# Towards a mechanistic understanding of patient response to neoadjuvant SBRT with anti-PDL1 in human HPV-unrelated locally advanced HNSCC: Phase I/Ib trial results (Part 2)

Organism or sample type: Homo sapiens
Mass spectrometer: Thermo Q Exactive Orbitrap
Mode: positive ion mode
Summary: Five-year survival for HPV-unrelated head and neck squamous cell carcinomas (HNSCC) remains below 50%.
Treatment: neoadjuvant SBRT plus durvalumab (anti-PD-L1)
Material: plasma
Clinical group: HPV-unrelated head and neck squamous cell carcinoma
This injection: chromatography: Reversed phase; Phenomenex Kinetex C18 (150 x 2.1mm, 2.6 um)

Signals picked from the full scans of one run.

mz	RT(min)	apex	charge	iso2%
194.117	1.85	5.3e4	-	-
89.068	1.85	5.0e4	-	-
198.017	1.86	3.5e5	-	-
226.012	1.86	3.3e5	-	-
153.993	1.86	3.0e5	-	-
310.075	1.86	2.7e5	-	-
217.979	1.86	2.5e5	-	-
207.017	1.86	2.4e5	-	-
112.520	1.86	2.3e5	-	-
89.507	1.86	2.1e5	-	-
200.012	1.86	2.0e5	-	-
334.185	1.86	1.6e5	-	-
228.007	1.86	1.6e5	-	-
213.983	1.86	1.5e5	-	-
132.035	1.86	1.5e5	-	-
143.981	1.86	1.5e5	-	-
208.015	1.86	1.5e5	-	-
109.022	1.86	1.4e5	-	-
484.302	1.86	1.3e5	-	-
368.020	1.86	1.2e5	-	-
172.975	1.86	1.2e5	-	-
138.995	1.86	1.1e5	-	-
69.045	1.86	1.1e5	-	-
219.976	1.86	1.0e5	-	-
327.991	1.86	1.0e5	-	-
224.011	1.86	9.3e4	-	-
182.012	1.86	8.3e4	-	-
362.217	1.86	7.3e4	-	-
339.141	1.86	7.2e4	-	-
178.949	1.86	7.2e4	-	-
153.091	1.86	7.2e4	-	-
195.020	1.86	6.5e4	-	-
223.074	1.86	6.3e4	-	-
232.985	1.86	4.7e4	-	-
155.990	1.86	4.1e4	-	-
139.075	1.86	3.7e4	-	-
199.169	1.86	1.7e5	-	-
718.279	1.86	1.1e5	-	-
120.025	1.86	8.3e4	-	-
219.137	1.86	8.0e4	-	-
133.530	1.86	7.9e4	-	-
185.007	1.86	6.1e4	-	-
247.037	1.86	5.7e4	-	-
328.248	1.87	3.3e5	1	-
777.693	1.87	1.0e5	-	-
223.169	1.87	8.8e4	-	-
479.188	1.87	8.0e4	-	-
253.227	1.87	5.1e4	-	-
184.018	1.87	4.1e4	-	-
525.329	1.87	2.6e5	1	-
340.248	1.87	9.9e4	-	-
295.648	1.87	7.3e4	-	-
326.994	1.87	5.7e4	-	-
128.107	1.87	5.0e4	-	-
103.086	1.87	3.7e4	-	-
228.030	1.87	3.5e4	-	-
317.659	1.88	3.3e5	-	-
81.045	1.88	2.6e5	-	-
408.083	1.88	1.8e5	-	-
176.070	1.88	1.7e5	-	-
153.138	1.88	1.5e5	-	-
95.060	1.88	1.3e5	-	-
525.298	1.88	1.0e5	-	-
757.623	1.88	9.4e4	-	-
89.059	1.88	9.4e4	-	-
209.013	1.88	9.2e4	-	-
309.226	1.88	8.7e4	-	-
85.067	1.88	8.5e4	-	-
410.081	1.88	8.1e4	-	-
194.154	1.88	7.8e4	-	-
136.062	1.88	6.8e4	-	-
207.159	1.88	6.2e4	-	-
108.067	1.88	5.9e4	-	-
599.262	1.88	5.3e4	-	-
598.264	1.88	5.0e4	-	-
109.101	1.88	4.7e4	-	-
247.166	1.88	4.6e4	-	-
226.216	1.88	3.9e4	-	-
296.146	1.88	3.0e5	2	-
336.063	1.88	2.1e5	-	-
318.657	1.88	1.5e5	2	-
456.331	1.88	1.5e5	-	-
389.122	1.88	1.1e5	-	-
130.086	1.88	7.2e4	-	-
338.060	1.88	4.0e4	-	-
299.269	1.89	4.3e4	-	-
314.068	1.89	7.3e4	-	-
307.149	1.89	4.8e4	-	-
122.060	1.89	3.7e4	-	-
281.165	1.89	3.3e4	-	-
165.991	1.89	2.6e4	-	-
184.073	1.90	2.7e5	-	-
412.245	1.90	2.3e5	-	-
524.798	1.90	2.2e5	1	-
318.160	1.90	2.1e5	-	-
525.374	1.90	2.0e5	-	-
785.652	1.90	1.8e5	1	-
185.114	1.90	1.3e5	-	-
102.066	1.90	1.3e5	-	-
813.683	1.90	1.3e5	-	-
